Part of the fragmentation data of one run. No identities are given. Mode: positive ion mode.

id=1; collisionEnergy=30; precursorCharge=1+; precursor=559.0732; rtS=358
67.9515=15.1
68.0043=15.2
141.0778=14.0
205.7861=17.2
210.2460=22.1
210.2591=100.0
253.2304=15.7

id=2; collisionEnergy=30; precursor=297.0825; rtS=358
100.0757=18.1
111.8960=17.1
128.8833=17.1
213.7936=100.0
281.0507=21.7

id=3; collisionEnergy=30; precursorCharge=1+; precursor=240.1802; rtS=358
53.0326=35.2
64.0763=35.7
89.0599=100.0
158.1870=38.7
161.8881=35.3
195.1224=75.0
213.7699=73.4
213.7878=79.7

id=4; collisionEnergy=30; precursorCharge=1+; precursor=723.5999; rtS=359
94.9701=2.1
125.1159=2.3
141.1439=2.2
184.7938=2.3
723.5991=100.0

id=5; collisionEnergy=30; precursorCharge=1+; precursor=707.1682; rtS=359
60.0470=12.8
119.0922=13.2
131.1554=12.5
166.1746=13.2
211.0678=100.0
211.0810=55.4
258.9560=13.3
435.4400=13.4
474.5660=12.0
586.1887=13.9

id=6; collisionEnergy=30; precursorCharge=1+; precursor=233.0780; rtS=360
58.9335=12.2
93.1266=12.0
211.2128=68.4
211.2257=64.6
233.0781=100.0

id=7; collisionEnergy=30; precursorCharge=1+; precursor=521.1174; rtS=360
73.0473=6.7
91.0576=8.4
149.0445=7.8
167.0551=15.8
223.0631=82.1
225.0423=55.0
227.0213=7.3
281.0505=18.1
299.0609=100.0
344.9757=5.1

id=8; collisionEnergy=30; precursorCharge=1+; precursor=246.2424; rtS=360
69.0592=4.2
72.0838=4.7
84.9599=5.6
211.9324=40.6
246.2421=100.0

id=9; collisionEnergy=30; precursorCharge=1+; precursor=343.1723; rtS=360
105.0337=36.8
163.0750=77.9
211.9454=15.6
211.9550=100.0
211.9679=34.2
261.2578=18.7
283.0475=21.3
301.0597=42.2
301.1254=15.4
343.1718=23.7

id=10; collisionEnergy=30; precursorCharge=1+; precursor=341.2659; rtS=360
67.0880=3.5
95.0859=4.0
109.0044=3.7
140.9633=3.9
211.0195=5.4
211.0315=36.2
281.0506=18.0
299.0611=100.0
341.2659=22.5

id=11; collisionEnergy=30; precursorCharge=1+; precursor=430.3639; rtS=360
64.0763=17.4
73.0472=17.9
91.0578=20.9
192.2484=18.4
211.0047=27.9
211.0199=100.0
211.0350=19.0

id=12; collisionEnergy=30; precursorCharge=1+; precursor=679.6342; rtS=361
96.0368=29.1
100.1124=70.8
180.2167=29.3
184.0732=100.0
267.8804=29.3
380.4158=29.0
381.3830=47.5
397.3793=45.1
435.3662=32.0
600.6751=35.0

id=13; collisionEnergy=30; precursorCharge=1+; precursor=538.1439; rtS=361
73.0473=4.4
149.0444=8.6
167.0550=10.8
223.0632=100.0
225.0424=34.3
281.0505=15.8
299.0609=83.1
359.0277=4.9
415.0359=4.7
418.9947=4.5

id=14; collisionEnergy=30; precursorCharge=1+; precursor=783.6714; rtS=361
83.0607=100.0
211.0122=37.8
211.0255=48.6
211.0343=11.8
214.8211=8.6
238.9379=8.0
307.2976=9.9
496.4755=8.1
609.5153=8.1
629.4207=8.3

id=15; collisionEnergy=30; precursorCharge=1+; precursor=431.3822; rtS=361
73.0474=28.2
91.0578=41.5
94.9387=13.4
161.9158=14.8
210.9849=18.7
210.9980=33.1
211.0134=100.0
344.9758=26.3
375.0088=12.6
407.2038=15.8

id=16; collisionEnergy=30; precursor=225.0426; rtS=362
74.0814=10.1
98.9845=12.3
100.1123=10.5
140.1445=11.3
157.1599=12.2
178.8822=25.6
189.7698=11.6
196.1111=11.7
201.8980=72.3
225.0423=100.0

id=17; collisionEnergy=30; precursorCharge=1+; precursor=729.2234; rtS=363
62.9514=78.2
161.9347=100.0
171.0401=64.8
301.2552=66.3
381.1249=74.8
418.1144=75.5
646.3157=69.8

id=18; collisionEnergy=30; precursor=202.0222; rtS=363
61.0502=11.8
86.0969=18.9
131.9932=10.1
167.1061=22.4
179.0063=100.0

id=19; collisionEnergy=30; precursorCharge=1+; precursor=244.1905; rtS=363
57.7681=29.3
64.6462=29.5
70.7969=29.2
110.5941=29.7
163.2909=29.8
213.6616=32.0
213.6779=100.0
214.3226=47.2
214.3322=56.4
214.3420=35.6

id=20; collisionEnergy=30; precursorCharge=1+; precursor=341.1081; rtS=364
116.9050=3.4
161.9035=3.6
166.1680=3.0
256.3199=3.0
281.0500=21.2
289.2490=2.9
299.0609=100.0

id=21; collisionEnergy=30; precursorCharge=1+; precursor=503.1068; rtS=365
73.0473=17.6
91.0578=20.1
149.0445=25.7
167.0551=44.0
221.0839=5.1
239.0946=12.7
281.0515=12.2
299.0611=100.0
344.9753=26.7
359.0282=8.6

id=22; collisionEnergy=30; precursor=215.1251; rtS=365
73.9108=6.5
78.8854=7.2
99.0418=9.9
118.1382=7.4
140.0400=7.0
179.0290=7.5
212.2095=23.8
212.2219=29.9
215.1250=100.0

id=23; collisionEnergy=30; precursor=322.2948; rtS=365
51.0234=2.6
89.0600=8.9
116.9521=2.8
212.2037=17.0
212.2184=5.4
248.7275=3.3
281.0496=17.9
283.0300=7.6
299.0609=100.0

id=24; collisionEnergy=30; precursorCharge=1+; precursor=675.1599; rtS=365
62.0045=20.5
79.0194=22.2
92.0301=19.0
197.9166=19.5
211.9909=100.0
212.0038=68.0
226.7448=20.8
446.6720=20.5
622.3019=22.9
675.1619=34.1

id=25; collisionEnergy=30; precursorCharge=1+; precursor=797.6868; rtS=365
97.0763=100.0
301.1158=8.1
321.8965=6.3
347.8213=7.2
447.8846=6.7
492.7306=8.4
530.2017=7.3
611.6292=7.9
704.3437=10.0

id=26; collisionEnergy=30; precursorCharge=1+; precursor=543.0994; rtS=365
85.9220=23.2
236.2290=20.3
237.2887=25.6
241.0564=20.9
380.7167=28.6
503.9226=21.8
543.0992=100.0

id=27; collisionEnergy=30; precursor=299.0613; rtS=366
194.2212=3.7
211.2209=36.9
281.0507=17.6
299.0609=100.0

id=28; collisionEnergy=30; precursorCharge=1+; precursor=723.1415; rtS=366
76.0949=78.5
139.8846=66.2
142.9075=67.4
230.2765=73.1
443.2127=81.7
536.4684=82.2
594.3542=100.0
699.4822=71.5

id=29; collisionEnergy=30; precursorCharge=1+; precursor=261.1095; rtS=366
62.9823=2.5
127.1570=2.4
192.9398=3.9
210.2349=35.7
217.7672=2.7
261.1092=100.0

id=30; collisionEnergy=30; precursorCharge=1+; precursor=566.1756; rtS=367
97.8537=84.2
165.8168=91.8
174.9826=86.7
304.3805=100.0
507.2345=99.6

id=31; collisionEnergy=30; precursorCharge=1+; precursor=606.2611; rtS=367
188.8618=13.4
210.0896=29.4
210.1018=100.0
210.1185=68.3
210.1306=17.2
273.2851=11.9
280.3118=12.3
505.3045=13.1
528.0911=14.8
530.4769=13.6

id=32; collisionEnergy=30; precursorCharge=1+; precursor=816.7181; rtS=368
58.0657=42.7
116.1070=100.0
159.1212=15.0
219.8649=15.4
321.8621=16.2
384.3244=38.7
540.4892=17.4
552.2216=18.0
700.2700=21.1
701.4849=17.3

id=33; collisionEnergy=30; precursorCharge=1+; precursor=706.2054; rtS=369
73.0474=71.5
76.8768=42.7
91.0577=100.0
266.9056=50.7
280.1466=52.1
380.8559=53.8
699.8774=60.7

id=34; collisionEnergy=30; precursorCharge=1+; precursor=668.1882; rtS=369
52.9303=43.4
55.0548=58.3
73.0472=100.0
91.0577=100.0
189.8039=45.5
201.1252=48.5
269.0704=48.1
353.0230=51.4
363.7729=59.0

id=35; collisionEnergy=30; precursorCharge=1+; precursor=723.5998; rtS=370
61.9911=1.3
184.1401=1.3
185.1995=1.5
265.1049=1.4
662.6230=1.6
699.8727=2.8
723.5994=100.0

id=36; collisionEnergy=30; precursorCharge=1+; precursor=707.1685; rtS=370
69.1025=16.1
73.0472=26.4
76.9220=13.3
91.0576=25.8
133.1660=13.6
357.0660=25.6
358.0670=20.8
359.0649=20.4
406.1070=15.6
707.1682=100.0

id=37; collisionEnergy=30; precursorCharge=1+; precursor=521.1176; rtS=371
73.0474=7.5
91.0577=10.1
149.0446=7.7
167.0550=14.1
223.0632=75.7
225.0424=58.8
227.0213=6.3
281.0506=17.3
299.0610=100.0
418.9937=4.0

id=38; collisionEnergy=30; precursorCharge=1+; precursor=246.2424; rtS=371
77.0959=5.0
84.9601=12.8
117.9090=5.1
161.9390=5.1
211.9291=25.0
211.9417=13.9
211.9473=6.2
219.1338=6.0
220.1178=4.8
246.2423=100.0

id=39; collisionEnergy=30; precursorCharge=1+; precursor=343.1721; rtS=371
105.0337=39.2
163.0752=76.1
211.0729=100.0
240.2321=11.2
241.0678=9.4
283.0516=9.4
283.1150=12.2
301.0585=48.8
301.1260=10.5
343.1720=22.7

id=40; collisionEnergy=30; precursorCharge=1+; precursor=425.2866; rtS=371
68.9152=9.2
89.0602=11.5
142.0400=11.2
211.0525=39.9
211.0680=52.8
211.0803=14.5
281.1389=9.1
300.8025=9.5
365.1931=19.5
425.2858=100.0

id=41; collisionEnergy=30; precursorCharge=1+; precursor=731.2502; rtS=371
211.7771=59.0
211.7900=100.0
331.9195=16.7
376.8963=17.8
676.8788=20.3

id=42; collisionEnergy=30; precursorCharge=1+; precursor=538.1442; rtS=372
91.0576=4.5
149.0446=7.2
167.0550=13.0
223.0632=100.0
225.0424=32.8
239.0943=5.1
281.0506=17.1
299.0609=90.4
415.0351=5.0
418.9936=4.0

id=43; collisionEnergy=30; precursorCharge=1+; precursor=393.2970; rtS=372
108.9348=21.6
153.9816=17.4
178.1873=15.6
295.1150=16.0
318.3746=20.0
367.0332=16.1
393.2964=100.0

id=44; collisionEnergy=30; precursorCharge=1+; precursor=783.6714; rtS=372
61.9883=4.1
83.0608=100.0
113.9533=3.6
142.0524=3.9
354.1414=4.4
384.3251=17.5
401.3512=5.2
505.1300=4.0
508.0909=3.4
699.6837=7.0

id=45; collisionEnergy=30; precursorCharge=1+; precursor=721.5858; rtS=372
161.8412=16.9
168.1872=12.5
176.0551=13.0
257.2983=15.6
382.3903=15.4
457.4370=17.3
699.6731=18.5
721.5829=100.0

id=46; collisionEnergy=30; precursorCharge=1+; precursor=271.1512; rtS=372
124.0644=6.4
154.8614=5.1
167.1037=6.3
197.1114=5.9
211.0938=13.1
214.1106=26.5
229.1042=19.0
271.1510=100.0

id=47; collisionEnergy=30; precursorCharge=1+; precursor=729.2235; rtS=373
61.9893=88.7
65.8891=80.6
337.2180=86.6
427.2210=85.6
499.3916=91.6
507.1573=89.6
562.8086=100.0
681.9707=91.8

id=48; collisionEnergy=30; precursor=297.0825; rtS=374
84.8739=19.9
100.0760=71.2
143.1132=18.5
145.0867=19.1
151.0280=20.4
156.9856=21.6
214.1615=100.0
281.0507=25.5
292.3504=27.2

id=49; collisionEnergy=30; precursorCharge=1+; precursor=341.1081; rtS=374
66.0333=3.6
186.9649=3.3
281.0501=19.8
299.0609=100.0

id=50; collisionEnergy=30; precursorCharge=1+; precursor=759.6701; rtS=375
59.0610=100.0
74.0969=8.8
78.9439=5.7
196.9651=4.9
213.8934=23.8
285.7825=5.2
316.2445=5.0
405.1066=5.0
588.8568=5.2
695.5070=5.0

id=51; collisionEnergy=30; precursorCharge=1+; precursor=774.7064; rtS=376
74.0969=100.0
154.0292=6.1
212.2080=13.6
212.2200=43.0
231.0209=5.6
332.7390=5.6
337.3654=5.9
384.3250=9.4
514.3073=7.3
703.2949=6.4

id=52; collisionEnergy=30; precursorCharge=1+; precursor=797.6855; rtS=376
97.0762=100.0
141.0311=3.2
214.0461=8.8
214.0583=6.0
243.8566=3.3
393.7627=3.2
405.3854=2.8

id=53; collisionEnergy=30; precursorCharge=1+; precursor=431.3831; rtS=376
53.0144=14.3
73.0472=75.4
74.0508=16.0
91.0577=75.7
149.0445=33.1
150.0446=16.6
167.0552=37.3
169.0522=18.5
227.9957=15.5
361.0251=100.0

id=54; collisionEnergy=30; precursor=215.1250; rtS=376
63.9506=9.0
77.9951=9.4
83.9519=12.3
160.1062=8.3
215.1248=100.0

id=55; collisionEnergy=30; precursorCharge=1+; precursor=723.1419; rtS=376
80.0507=12.0
113.9272=12.6
161.9300=15.2
211.0529=22.3
211.0608=24.5
211.0730=100.0
211.0854=14.0
218.9679=12.6
418.9745=12.7
675.3208=14.7

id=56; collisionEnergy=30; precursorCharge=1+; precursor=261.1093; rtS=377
56.0599=3.2
78.0222=3.3
139.0447=3.2
180.1887=3.4
210.8676=3.4
261.1092=100.0

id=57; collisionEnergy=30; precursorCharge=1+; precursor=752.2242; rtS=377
75.0266=100.0
91.0579=61.7
93.0370=49.6
223.0636=47.8
285.0084=46.0
287.0576=61.9
306.0496=34.3
355.0698=60.3
393.4838=40.9
558.6760=34.2

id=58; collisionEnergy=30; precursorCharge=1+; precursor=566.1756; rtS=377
210.2033=11.3
210.2248=36.1
210.2396=100.0
210.2617=14.8
232.7434=10.5
281.0508=11.6
299.0607=41.1
302.3341=10.3
415.0364=11.5
500.4074=10.6

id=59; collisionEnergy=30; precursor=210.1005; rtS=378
111.0238=18.4
139.1227=19.0
168.0764=100.0
192.1019=16.7

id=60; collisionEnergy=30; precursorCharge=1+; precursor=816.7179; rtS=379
58.0658=67.9
116.1069=100.0
161.0971=19.0
192.1198=17.3
267.7320=16.5
384.3253=27.3
401.3508=17.7
616.6018=17.3
643.6410=18.7
700.1158=23.6

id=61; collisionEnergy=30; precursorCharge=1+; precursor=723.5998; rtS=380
62.9335=1.4
210.9053=4.0
210.9179=11.3
438.9115=1.4
520.7047=1.2
526.6478=1.2
640.3386=1.4
682.9963=1.5
700.4287=1.4
723.5997=100.0

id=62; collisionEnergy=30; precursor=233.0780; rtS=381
50.5777=14.5
61.6202=15.4
73.7552=13.7
88.6883=15.5
98.3254=17.8
116.3798=14.3
161.8920=19.5
233.0779=100.0

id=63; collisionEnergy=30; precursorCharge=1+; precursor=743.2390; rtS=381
59.0610=100.0
189.0691=10.4
263.0574=9.6
268.2053=10.7
366.3473=9.8
384.3251=11.5
420.4891=11.2
513.6747=12.5
659.4952=14.1
699.8043=14.2

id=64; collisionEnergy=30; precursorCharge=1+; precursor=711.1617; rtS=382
100.0805=64.3
164.8250=65.5
188.9268=80.7
262.8940=68.3
288.8843=76.8
305.8879=66.4
700.4908=100.0

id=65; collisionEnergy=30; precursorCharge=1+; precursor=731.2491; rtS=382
106.9981=10.8
211.7851=100.0
211.7955=15.9
290.9100=10.8
546.4738=10.7

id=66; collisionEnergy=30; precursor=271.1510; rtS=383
206.8128=8.2
214.1040=40.0
229.0013=13.3
229.1042=18.0
271.1511=100.0

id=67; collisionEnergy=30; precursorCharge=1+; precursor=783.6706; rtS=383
75.0370=4.5
83.0608=100.0
144.0359=5.5
265.0843=5.1
384.3261=16.3
415.2367=4.6
433.9640=4.5
594.5293=4.5
596.1652=5.2
699.3500=7.6

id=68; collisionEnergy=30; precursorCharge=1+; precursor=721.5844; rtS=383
67.0545=15.7
74.0882=14.9
134.0109=16.6
171.8927=18.3
242.9302=18.8
302.1804=16.5
392.8202=16.9
655.4468=20.1
699.3974=19.8
721.5840=100.0

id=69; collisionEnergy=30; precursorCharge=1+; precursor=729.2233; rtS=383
133.9657=68.1
219.0278=99.1
271.8620=68.7
271.8789=75.9
480.5109=95.5
699.2684=100.0

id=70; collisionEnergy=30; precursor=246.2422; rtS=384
76.0779=5.1
84.9601=12.0
93.9073=6.0
107.0724=5.9
114.9395=6.7
246.2422=100.0

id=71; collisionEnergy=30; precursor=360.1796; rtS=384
73.0473=27.9
89.0414=12.1
91.0547=14.7
91.0578=23.4
105.0337=15.1
163.0750=100.0
272.1675=11.2

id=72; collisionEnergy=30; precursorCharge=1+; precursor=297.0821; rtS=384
63.0884=19.3
69.0639=17.8
100.0761=53.8
136.8218=20.2
212.0099=77.1
212.0226=100.0
213.0298=19.1
240.1600=21.3
281.0508=83.5
283.0303=60.1

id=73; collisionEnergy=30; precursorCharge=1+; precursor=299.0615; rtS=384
118.9750=2.4
170.9949=2.4
247.9517=2.6
263.7305=2.6
281.0507=20.2
283.0300=3.8
299.0610=100.0

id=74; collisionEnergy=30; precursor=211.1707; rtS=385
76.0978=18.2
86.9931=20.6
105.0034=25.7
105.0337=41.4
110.0087=28.7
128.0192=100.0
147.0501=49.7
149.0595=83.4
187.0589=23.2

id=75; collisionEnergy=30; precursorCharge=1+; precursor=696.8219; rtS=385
121.0848=89.9
229.0131=84.0
249.8277=81.5
608.4633=100.0

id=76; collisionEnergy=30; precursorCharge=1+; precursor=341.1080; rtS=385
73.0474=3.4
91.0577=4.7
281.0506=13.1
299.0610=100.0

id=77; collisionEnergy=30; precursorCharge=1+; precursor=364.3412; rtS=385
89.0600=100.0
103.9974=31.3
110.0260=32.1
151.0961=68.4
327.3377=30.1

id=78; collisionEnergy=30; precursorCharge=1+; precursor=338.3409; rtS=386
57.0706=45.5
69.0704=50.1
83.0859=65.1
97.1014=100.0
109.1013=63.4
114.0913=50.6
121.1010=48.9
135.1166=52.1
299.0611=80.7
338.3391=62.0

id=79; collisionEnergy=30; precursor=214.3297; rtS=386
83.0996=27.1
152.1477=25.6
152.8137=27.0
153.1010=26.3
191.0236=100.0
211.7903=29.4

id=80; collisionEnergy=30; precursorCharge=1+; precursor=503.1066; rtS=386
73.0472=29.3
91.0576=27.1
149.0445=35.2
167.0551=61.5
212.2129=26.0
212.2256=13.3
239.0944=15.6
281.0509=15.1
299.0610=100.0
344.9757=23.2

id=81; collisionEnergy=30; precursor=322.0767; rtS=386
65.0213=2.0
89.0601=5.8
212.1893=2.0
212.1989=3.0
212.2129=11.4
212.2241=2.2
281.0499=16.4
283.0302=3.0
299.0609=100.0

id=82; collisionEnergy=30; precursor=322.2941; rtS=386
89.0600=4.9
133.0859=2.3
151.0965=3.6
212.1940=2.0
212.2099=8.1
281.0505=18.7
283.0302=3.5
299.0610=100.0

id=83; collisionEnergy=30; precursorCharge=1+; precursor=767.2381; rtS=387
83.0608=100.0
110.8632=2.0
277.8862=2.2
497.7086=2.0
685.7512=2.2

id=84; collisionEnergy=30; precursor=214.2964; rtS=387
53.0658=24.8
72.9362=26.0
94.0686=25.2
107.0779=30.9
112.1346=26.0
128.8776=25.0
139.1657=28.7
154.1223=52.6
172.7996=25.0
191.0237=100.0

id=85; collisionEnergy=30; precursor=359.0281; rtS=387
73.0473=40.1
91.0576=38.2
93.0543=3.2
114.0734=4.8
164.8367=3.1
324.9852=5.9
341.0168=15.8
342.9964=10.6
344.9756=5.7
359.0276=100.0

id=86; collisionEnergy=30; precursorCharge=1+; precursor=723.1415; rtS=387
111.9618=5.6
163.8013=6.1
210.2314=100.0
210.2422=13.1
250.0274=5.8
286.0251=5.4
340.2484=6.2
394.7587=5.9

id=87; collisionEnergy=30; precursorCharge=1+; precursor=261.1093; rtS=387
62.9821=6.4
67.9296=5.1
187.8052=6.1
199.1901=5.9
212.0040=19.5
212.0169=28.4
261.1090=100.0

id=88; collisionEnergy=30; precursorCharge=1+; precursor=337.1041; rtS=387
80.9682=10.5
112.9532=10.9
121.0412=11.1
194.2314=14.2
207.7628=10.1
211.1118=34.5
211.1242=88.5
337.1034=100.0

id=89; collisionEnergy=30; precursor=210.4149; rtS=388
59.0498=26.8
168.0765=100.0

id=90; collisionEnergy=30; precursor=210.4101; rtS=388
58.9627=18.8
80.9408=20.4
100.1297=20.8
168.0766=100.0
206.1688=19.6

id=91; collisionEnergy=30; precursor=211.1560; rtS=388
86.9930=20.8
99.1019=17.8
105.0337=28.7
110.0088=31.3
128.0190=100.0
146.0292=19.1
147.0501=37.8
149.0597=78.7
161.9270=20.7
169.0347=33.3

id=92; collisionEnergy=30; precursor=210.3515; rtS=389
102.9139=21.7
123.8334=21.1
168.0545=25.1
168.0764=100.0
171.9901=23.6

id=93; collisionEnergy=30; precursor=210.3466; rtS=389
87.0445=18.2
93.0274=19.6
130.9374=19.1
158.9023=18.4
168.0763=100.0
194.9592=21.6

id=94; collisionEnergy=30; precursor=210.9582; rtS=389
71.0741=26.0
105.0036=38.7
105.0338=42.7
117.9163=25.8
128.0194=83.0
147.0500=78.2
149.0595=100.0
187.9013=38.8

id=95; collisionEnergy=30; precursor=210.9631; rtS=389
80.0281=23.4
87.0534=23.0
105.0334=32.6
128.0191=87.5
147.0497=55.4
149.0596=100.0
165.0605=21.9
169.0348=22.8
187.9014=23.7
199.9725=21.1

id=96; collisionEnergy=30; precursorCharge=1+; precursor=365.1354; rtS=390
83.9162=17.1
213.1340=100.0
291.1380=20.4
355.9360=15.5
365.1342=84.3

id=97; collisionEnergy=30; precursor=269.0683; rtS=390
59.0105=9.7
161.9971=18.0
177.0080=9.4
184.0992=20.2
187.9016=42.8
209.0112=26.8
213.1111=20.8
213.1241=56.5
227.0217=100.0
229.0009=16.5

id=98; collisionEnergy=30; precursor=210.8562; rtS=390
70.0464=22.5
86.9931=24.9
110.0088=30.4
117.9526=25.6
128.0193=100.0
147.0500=39.8
149.0599=90.2
151.0351=24.3
161.8863=29.3
169.0346=27.5

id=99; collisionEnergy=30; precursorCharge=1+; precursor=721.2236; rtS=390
61.9866=90.9
65.0002=85.5
76.8760=81.0
114.8407=90.2
134.0224=91.1
189.9558=94.2
220.9955=98.5
344.9048=93.7
651.4294=98.6
653.8798=100.0

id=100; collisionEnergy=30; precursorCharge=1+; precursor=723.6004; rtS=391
145.0356=3.4
247.1385=3.4
315.0724=3.7
723.6000=100.0

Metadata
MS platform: Thermo Q Exactive HF-X Orbitrap
This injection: run type: pooled QC; method: reversed phase C30, polarity switching; sample source: Plasma VLDL Fraction; sec fraction: QC Pool; material: Blood (plasma)
Data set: Lipidomics characterization from plasma VLDL fractions isolated from human PNPLA3 wild type and human PNPLA3(I148M) knock in mice.
